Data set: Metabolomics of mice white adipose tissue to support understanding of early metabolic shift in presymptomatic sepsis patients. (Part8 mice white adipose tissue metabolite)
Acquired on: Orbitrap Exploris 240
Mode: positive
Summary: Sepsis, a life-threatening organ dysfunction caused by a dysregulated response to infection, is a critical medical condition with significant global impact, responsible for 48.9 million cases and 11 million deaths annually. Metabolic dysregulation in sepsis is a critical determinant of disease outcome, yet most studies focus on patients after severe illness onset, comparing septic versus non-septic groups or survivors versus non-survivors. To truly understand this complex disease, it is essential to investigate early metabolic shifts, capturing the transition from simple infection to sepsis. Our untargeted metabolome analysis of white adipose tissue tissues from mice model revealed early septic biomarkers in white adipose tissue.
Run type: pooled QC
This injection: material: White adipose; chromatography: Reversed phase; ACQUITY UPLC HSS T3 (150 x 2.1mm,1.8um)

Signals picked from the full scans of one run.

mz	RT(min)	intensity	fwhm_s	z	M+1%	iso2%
673.533	5.67	1.3e5	3	-	-	-
785.787	5.67	1.2e5	4	-	-	-
673.389	5.67	1.1e5	3	-	-	-
315.706	5.67	1.0e5	3	-	-	-
180.102	5.67	9.0e4	7	-	-	-
673.246	5.67	9.0e4	3	-	-	-
281.150	5.68	8.4e5	3	1	14	-
217.105	5.68	5.8e5	3	-	-	-
177.112	5.68	5.1e5	3	-	-	-
398.141	5.68	3.1e5	3	-	-	-
107.070	5.68	2.9e5	5	-	-	-
127.075	5.68	1.3e5	4	-	-	-
212.149	5.68	1.2e5	3	-	-	-
286.176	5.68	9.6e4	3	-	-	-
786.121	5.68	7.3e4	3	-	-	-
475.312	5.69	3.5e5	3	2	47	-
241.215	5.69	3.0e5	3	-	-	-
265.645	5.69	1.9e5	3	2	38	-
359.240	5.69	1.2e5	3	-	-	-
335.183	5.69	8.2e4	3	-	-	-
494.261	5.70	4.4e5	3	1	17	-
494.746	5.70	4.1e5	3	2	44	-
377.146	5.70	2.5e5	3	-	-	-
137.046	5.70	1.4e5	4	-	-	-
251.077	5.70	1.1e5	3	-	-	-
437.251	5.71	5.5e5	3	1	24	-
395.561	5.71	1.9e5	3	3	71	-
418.907	5.71	1.4e5	3	3	84	-
318.191	5.71	9.6e4	3	-	-	-
402.271	5.71	9.6e4	3	-	-	-
233.149	5.72	1.1e5	2	-	-	-
203.139	5.74	5.8e5	3	-	-	-
246.145	5.74	4.9e5	4	-	-	-
321.882	5.74	2.0e5	4	-	-	-
306.197	5.74	2.0e5	3	-	-	-
286.182	5.74	1.7e5	3	-	-	-
229.118	5.74	1.1e5	4	-	-	-
444.240	5.74	7.7e4	3	-	-	-
481.798	5.75	1.7e5	3	2	53	-
321.535	5.75	1.4e5	3	3	52	-
256.850	5.76	6.8e5	3	3	49	-
380.193	5.76	4.1e5	3	2	35	-
300.202	5.76	3.1e5	3	-	-	-
373.281	5.76	2.0e5	3	-	-	-
283.175	5.76	1.7e5	3	-	-	-
264.188	5.76	1.6e5	3	-	-	-
250.144	5.76	7.6e4	10	-	-	-
372.170	5.77	2.7e5	3	-	-	-
293.191	5.77	2.0e5	3	-	-	-
281.150	5.77	1.7e5	3	-	-	-
346.222	5.77	1.7e5	2	-	-	-
331.692	5.77	1.7e5	3	-	-	-
585.375	5.77	1.4e5	3	-	-	-
558.325	5.77	1.4e5	3	-	-	-
505.256	5.77	9.6e4	3	2	66	-
494.766	5.77	7.9e4	3	-	-	-
595.325	5.78	2.1e5	3	2	78	-
528.994	5.78	1.6e5	3	3	87	-
664.786	5.78	1.0e5	4	2	58	-
360.214	5.78	8.6e4	3	-	-	-
90.055	5.79	4.4e5	3	-	-	-
243.134	5.79	4.0e5	3	-	-	-
242.150	5.79	3.8e5	3	-	-	-
163.977	5.79	2.3e5	128	-	-	-
258.074	5.79	1.7e5	3	-	-	-
261.145	5.79	1.0e5	3	-	-	-
423.224	5.79	9.3e4	3	-	-	-
282.142	5.79	9.2e4	3	-	-	-
202.107	5.80	7.2e5	3	1	7	-
269.159	5.80	5.0e5	5	1	10	-
240.079	5.80	3.4e5	3	-	-	-
184.097	5.80	2.5e5	3	-	-	-
120.081	5.80	1.4e5	6	-	-	-
265.196	5.80	9.6e4	3	-	-	-
371.716	5.80	9.4e4	3	-	-	-
591.299	5.80	8.3e4	3	-	-	-
96.044	5.80	7.0e4	66	-	-	-
249.127	5.82	4.0e5	3	-	-	-
393.253	5.82	1.7e5	3	-	-	-
384.115	5.82	1.1e5	2	-	-	-
379.198	5.82	1.1e5	3	-	-	-
136.076	5.82	1.0e5	4	-	-	-
206.139	5.83	4.7e5	3	1	9	-
179.070	5.83	2.8e5	3	-	-	-
459.256	5.83	1.6e5	3	-	-	-
517.275	5.83	1.5e5	3	2	77	-
196.170	5.84	2.8e5	4	-	-	-
189.123	5.84	2.8e5	3	-	-	-
193.138	5.84	2.4e5	3	-	-	-
234.177	5.84	2.3e5	3	-	-	-
467.348	5.84	1.6e5	3	-	-	-
569.084	5.84	1.2e5	2	-	-	-
404.193	5.84	1.0e5	3	-	-	-
568.834	5.84	9.3e4	3	2	77	-
143.118	5.84	8.8e4	2	-	-	-
758.443	5.84	8.4e4	2	-	-	-
430.278	5.84	7.9e4	3	-	-	-
165.112	5.84	7.4e4	6	-	-	-
223.108	5.85	3.9e5	4	-	-	-
254.094	5.85	1.4e5	3	-	-	-
379.542	5.85	9.4e4	3	-	-	-
247.129	5.85	7.9e4	3	-	-	-
181.072	5.85	7.3e4	4	-	-	-
132.102	5.86	3.7e5	3	-	-	-
568.809	5.86	2.6e5	3	2	53	-
299.190	5.86	1.9e5	3	-	-	-
225.121	5.86	1.2e5	3	-	-	-
157.134	5.86	1.2e5	3	-	-	-
373.256	5.86	1.1e5	5	-	-	-
115.039	5.88	7.7e5	3	-	-	-
401.287	5.88	1.5e5	3	-	-	-
87.044	5.88	1.2e5	13	-	-	-
185.128	5.88	7.6e4	5	-	-	-
300.217	5.89	8.1e5	3	-	-	-
235.111	5.89	2.4e5	3	-	-	-
145.086	5.89	2.1e5	3	-	-	-
252.109	5.89	1.5e5	4	-	-	-
127.075	5.89	9.2e4	6	-	-	-
83.086	5.89	8.3e4	3	-	-	-
739.543	5.89	7.3e4	4	-	-	-
609.643	5.90	2.6e5	3	3	87	-
659.823	5.90	2.6e5	4	2	62	-
362.759	5.90	1.1e5	3	-	-	-
135.102	5.91	1.8e5	3	-	-	-
117.091	5.91	1.2e5	3	-	-	-
269.159	5.92	3.5e5	3	-	-	-
270.155	5.92	2.3e5	3	-	-	-
501.754	5.92	2.3e5	3	-	-	-
281.099	5.92	1.8e5	3	-	-	-
595.302	5.92	1.1e5	5	2	49	-
792.048	5.92	8.8e4	3	-	-	-
235.118	5.92	7.1e4	4	-	-	-
258.170	5.93	4.1e5	3	-	-	-
422.240	5.93	1.8e5	3	-	-	-
300.200	5.93	1.4e5	3	-	-	-
174.052	5.93	1.2e5	3	-	-	-
375.767	5.93	9.7e4	3	-	-	-
293.191	5.94	6.2e5	3	2	34	-
159.102	5.94	3.3e5	4	-	-	-
85.065	5.94	3.3e5	3	-	-	-
585.375	5.94	2.9e5	3	1	33	-
110.060	5.94	2.4e5	3	-	-	-
264.188	5.94	2.4e5	3	-	-	-
376.187	5.94	2.1e5	3	-	-	-
276.180	5.94	1.9e5	3	-	-	-
264.873	5.94	1.5e5	65	-	-	-
345.145	5.94	1.4e5	3	-	-	-
279.198	5.94	1.0e5	3	-	-	-
231.170	5.95	7.7e5	3	-	-	-
389.206	5.95	2.4e5	3	-	-	-
313.122	5.95	2.0e5	3	-	-	-
344.211	5.95	1.8e5	3	-	-	-
95.060	5.95	1.7e5	6	-	-	-
755.077	5.95	1.2e5	3	3	95	-
250.093	5.97	8.2e5	3	-	-	-
526.361	5.97	4.2e5	4	1	27	-
344.228	5.97	3.2e5	3	-	-	-
288.192	5.97	2.6e5	3	-	-	-
414.235	5.97	2.5e5	3	-	-	-
663.143	5.97	1.5e5	3	-	-	-
201.110	5.97	1.5e5	3	-	-	-
663.393	5.97	1.3e5	3	-	-	-
361.198	5.97	1.2e5	3	-	-	-
310.174	5.97	1.2e5	3	-	-	-
199.144	5.97	1.1e5	3	-	-	-
351.693	5.98	1.8e5	3	-	-	-
735.391	5.98	1.0e5	3	3	71	-
243.134	5.99	8.0e5	3	-	-	-
261.144	5.99	5.7e5	3	-	-	-
165.112	5.99	2.3e5	3	-	-	-
183.149	5.99	1.8e5	3	-	-	-
473.572	5.99	1.4e5	3	3	64	-
103.075	5.99	9.5e4	5	-	-	-
709.855	5.99	7.2e4	6	2	61	-
580.620	6.00	8.8e5	3	3	99	-
86.096	6.00	5.7e5	3	-	-	-
381.225	6.00	4.0e5	3	2	40	-
225.121	6.00	2.8e5	3	-	-	-
233.149	6.00	1.9e5	3	-	-	-
870.928	6.00	1.7e5	3	-	-	-
494.793	6.00	9.7e4	3	-	-	-
766.600	6.00	8.1e4	3	-	-	-
766.455	6.00	7.3e4	3	-	-	-
89.060	6.01	6.2e5	3	-	-	-
261.131	6.01	4.3e5	3	-	-	-
177.112	6.01	3.3e5	3	-	-	-
362.759	6.01	2.5e5	2	-	-	-
476.624	6.01	1.8e5	2	3	59	-
714.432	6.01	1.3e5	3	2	74	-
670.774	6.01	1.1e5	3	-	-	-
269.095	6.01	1.1e5	3	-	-	-
195.114	6.01	1.0e5	3	-	-	-
670.899	6.01	9.9e4	4	-	-	-
451.265	6.01	8.6e4	4	-	-	-
685.364	6.01	8.5e4	3	-	-	-
359.229	6.01	7.5e4	3	-	-	-
247.129	6.02	7.4e5	3	-	-	-
538.810	6.02	5.3e5	3	2	48	-
523.805	6.02	4.7e5	3	2	58	-
375.767	6.02	1.8e5	3	-	-	-
186.112	6.02	8.8e4	4	-	-	-
178.134	6.02	8.3e4	3	-	-	-
229.118	6.02	7.7e4	3	-	-	-
584.206	6.04	6.8e5	3	-	-	-
351.243	6.04	4.2e5	4	3	71	-
526.863	6.04	2.7e5	3	-	-	-
302.207	6.04	1.8e5	3	-	-	-
490.269	6.04	1.1e5	4	2	58	-
373.245	6.04	1.1e5	3	-	-	-
692.379	6.04	9.8e4	3	-	-	-
576.320	6.04	7.6e4	3	-	-	-
274.176	6.05	2.6e5	3	-	-	-
142.159	6.05	1.3e5	3	-	-	-
245.100	6.05	9.6e4	67	-	-	-
313.186	6.06	3.4e5	4	1	14	-
292.201	6.06	2.1e5	3	-	-	-
208.133	6.06	1.2e5	8	-	-	-
253.118	6.07	7.5e5	3	-	-	-
295.165	6.07	5.4e5	3	-	-	-
822.736	6.07	3.5e5	3	3	107	-
410.227	6.07	3.5e5	3	-	-	-
617.555	6.07	2.2e5	2	-	-	-
771.154	6.07	2.1e5	3	-	-	-
770.904	6.07	1.8e5	3	2	144	-
616.355	6.07	1.5e5	3	3	107	-
330.212	6.07	1.4e5	5	-	-	-
347.145	6.07	1.3e5	3	-	-	-
705.847	6.08	8.4e5	3	2	71	-
606.877	6.08	6.6e5	3	2	66	-
470.900	6.08	5.2e5	3	3	60	-
404.920	6.08	3.4e5	3	3	65	-
135.102	6.08	3.3e5	7	-	-	-
469.277	6.08	1.9e5	3	-	-	-
171.114	6.08	1.1e5	3	-	-	-
244.154	6.08	1.0e5	3	-	-	-
648.012	6.08	9.1e4	5	-	-	-
302.219	6.09	6.1e5	3	-	-	-
423.001	6.09	5.6e5	3	2	42	-
280.129	6.09	5.2e5	3	-	-	-
434.780	6.09	3.0e5	5	2	43	-
157.084	6.09	2.0e5	8	-	-	-
500.760	6.09	1.3e5	3	-	-	-
371.229	6.09	1.1e5	3	-	-	-
609.848	6.10	4.3e5	3	2	62	-
571.286	6.10	3.6e5	3	2	67	-
714.680	6.10	3.2e5	3	3	120	-
494.273	6.10	2.9e5	3	-	-	-
350.217	6.10	2.2e5	3	-	-	-
641.817	6.10	1.6e5	3	-	-	-
328.160	6.10	1.5e5	3	-	-	-
407.266	6.10	1.4e5	3	-	-	-
740.438	6.10	1.1e5	3	-	-	-
430.266	6.10	1.1e5	3	-	-	-
863.509	6.10	1.0e5	3	-	-	-
128.107	6.10	8.9e4	66	-	-	-
294.145	6.12	4.5e5	3	-	-	-
359.265	6.12	3.0e5	3	-	-	-
388.254	6.12	2.5e5	3	-	-	-
332.218	6.12	2.3e5	3	-	-	-
203.091	6.12	2.3e5	3	-	-	-
690.380	6.12	1.7e5	3	2	46	-
594.842	6.12	1.3e5	3	-	-	-
740.295	6.12	1.2e5	3	-	-	-
740.152	6.12	9.4e4	3	-	-	-
863.676	6.12	8.9e4	3	-	-	-
740.581	6.12	8.5e4	5	-	-	-
676.358	6.13	4.1e5	3	2	71	-
601.330	6.13	3.7e5	3	2	84	-
222.149	6.13	3.6e5	3	-	-	-
113.096	6.13	3.2e5	5	-	-	-
426.756	6.13	3.2e5	3	-	-	-
426.505	6.13	3.1e5	3	-	-	-
497.278	6.13	3.1e5	3	2	51	-
568.338	6.13	2.5e5	3	3	97	-
117.091	6.13	2.5e5	7	-	-	-
95.085	6.13	1.7e5	6	-	-	-
290.171	6.13	1.6e5	3	-	-	-
115.075	6.13	1.6e5	4	-	-	-
559.324	6.13	1.1e5	3	-	-	-
219.123	6.13	7.5e4	4	-	-	-
152.128	6.13	7.2e4	7	-	-	-
225.121	6.14	6.1e5	5	1	10	7
263.142	6.14	5.4e5	3	-	-	-
313.186	6.14	3.0e5	3	-	-	-
466.266	6.14	2.4e5	3	-	-	-
158.118	6.14	2.4e5	5	-	-	-
203.139	6.14	2.3e5	4	-	-	-
570.640	6.14	1.6e5	3	-	-	-
177.112	6.14	1.5e5	4	-	-	-
348.177	6.14	1.1e5	4	-	-	-
69.070	6.14	9.3e4	16	-	-	-
585.292	6.15	7.4e5	3	3	95	-
314.181	6.15	7.2e5	3	-	-	-
414.236	6.15	5.8e5	3	3	62	-
297.154	6.15	5.7e5	3	-	-	-
276.134	6.15	1.9e5	3	-	-	-
401.251	6.15	1.9e5	3	-	-	-
419.244	6.15	1.2e5	3	-	-	-
320.162	6.15	7.5e4	5	-	-	-
621.357	6.15	7.4e4	6	-	-	-
227.079	6.16	2.6e5	3	-	-	-
388.234	6.16	2.4e5	3	-	-	-
445.636	6.16	2.3e5	7	3	77	-
435.271	6.16	2.3e5	3	-	-	-
282.170	6.16	1.6e5	3	-	-	-
877.434	6.16	1.4e5	3	-	-	-
352.187	6.16	1.4e5	3	-	-	-
187.096	6.16	1.2e5	9	-	-	-
302.207	6.16	1.1e5	7	-	-	-
522.302	6.16	1.0e5	3	-	-	-
667.950	6.16	8.7e4	5	-	-	-
334.479	6.16	7.5e4	7	-	-	-
368.229	6.17	6.0e5	3	-	-	-
229.155	6.17	5.8e5	4	1	17	-
387.272	6.17	4.7e5	3	-	-	-
302.219	6.17	4.5e5	3	-	-	-
295.165	6.17	3.7e5	3	-	-	-
721.410	6.17	1.9e5	3	2	81	-
179.128	6.17	1.4e5	4	-	-	-
387.296	6.17	1.4e5	3	-	-	-
129.055	6.17	1.1e5	6	-	-	-
184.145	6.17	9.4e4	4	-	-	-
532.061	6.18	6.8e5	3	-	-	-
612.665	6.18	5.4e5	3	3	101	-
574.617	6.18	5.1e5	3	3	81	-
156.180	6.18	3.4e5	3	-	-	-
546.609	6.18	3.2e5	3	3	57	-
726.051	6.18	2.5e5	3	3	78	-
544.789	6.18	1.8e5	3	-	-	-
78.713	6.18	1.7e5	3	-	-	-
715.403	6.18	1.7e5	3	3	153	-
827.407	6.18	1.5e5	3	3	135	-
111.044	6.18	8.5e4	7	-	-	-
209.138	6.19	4.2e5	3	-	-	-
166.086	6.19	3.0e5	3	-	-	-
144.066	6.19	2.4e5	4	-	-	-
192.069	6.19	2.2e5	3	-	-	-
296.158	6.19	1.9e5	6	-	-	-
185.128	6.19	1.3e5	9	-	-	-
661.634	6.19	1.3e5	3	3	148	-
332.127	6.19	1.1e5	3	-	-	-
177.076	6.19	1.0e5	5	-	-	-
410.719	6.20	5.4e5	3	2	35	-
546.036	6.20	4.0e5	2	-	-	-
764.248	6.20	2.7e5	3	-	-	-
472.769	6.20	2.2e5	3	-	-	-
546.322	6.20	2.0e5	5	-	-	-
274.176	6.20	2.0e5	3	-	-	-
548.468	6.20	1.6e5	3	-	-	-
637.375	6.20	1.5e5	3	-	-	-
374.872	6.20	1.4e5	3	-	-	-
766.652	6.20	1.3e5	4	-	-	-
955.060	6.20	1.2e5	3	-	-	-
764.649	6.20	1.0e5	4	-	-	-
569.312	6.22	5.4e5	3	2	78	-
637.042	6.22	4.5e5	3	-	-	-
639.210	6.22	4.5e5	3	3	93	-
457.254	6.22	4.1e5	3	3	79	-
548.039	6.22	4.0e5	3	-	-	-
636.874	6.22	3.7e5	3	3	89	-
548.182	6.22	3.6e5	5	-	-	-
767.052	6.22	3.4e5	3	-	-	-
407.265	6.22	3.3e5	3	-	-	-
548.325	6.22	3.3e5	3	-	-	-
766.851	6.22	3.0e5	3	-	-	-
479.785	6.22	2.7e5	3	-	-	-
639.044	6.22	2.6e5	3	3	183	-
764.048	6.22	2.6e5	3	-	-	-
449.795	6.22	2.5e5	2	-	-	-
171.115	6.22	2.4e5	3	-	-	-
767.251	6.22	2.0e5	3	-	-	-
546.180	6.22	2.0e5	5	-	-	-
373.245	6.22	1.8e5	3	-	-	-
636.707	6.22	1.7e5	3	-	-	-
547.895	6.22	1.7e5	3	-	-	-
546.466	6.22	1.7e5	3	-	-	-
354.285	6.22	1.5e5	160	-	-	-
958.563	6.22	1.5e5	3	-	-	-
109.101	6.22	1.4e5	3	-	-	-
767.452	6.22	1.3e5	3	-	-	-
958.814	6.22	1.3e5	3	-	-	-
548.612	6.22	9.2e4	3	-	-	-
479.910	6.22	8.2e4	3	-	-	-
534.813	6.23	7.0e5	3	2	63	-
712.748	6.23	5.5e5	2	3	108	-
394.197	6.23	3.4e5	3	-	-	-
135.102	6.23	3.2e5	3	-	-	-
472.240	6.23	2.6e5	3	-	-	-
593.345	6.23	2.2e5	3	3	121	-
73.065	6.23	1.9e5	3	-	-	-
357.212	6.23	1.7e5	4	-	-	-
479.660	6.23	1.6e5	4	-	-	-
608.010	6.23	1.6e5	3	-	-	-
305.157	6.23	1.6e5	3	-	-	-
550.184	6.23	1.5e5	3	-	-	-
190.107	6.23	1.5e5	2	-	-	-
550.041	6.23	1.1e5	3	-	-	-
641.714	6.23	1.1e5	3	-	-	-
463.224	6.23	1.0e5	3	-	-	-
669.712	6.23	7.6e4	5	-	-	-
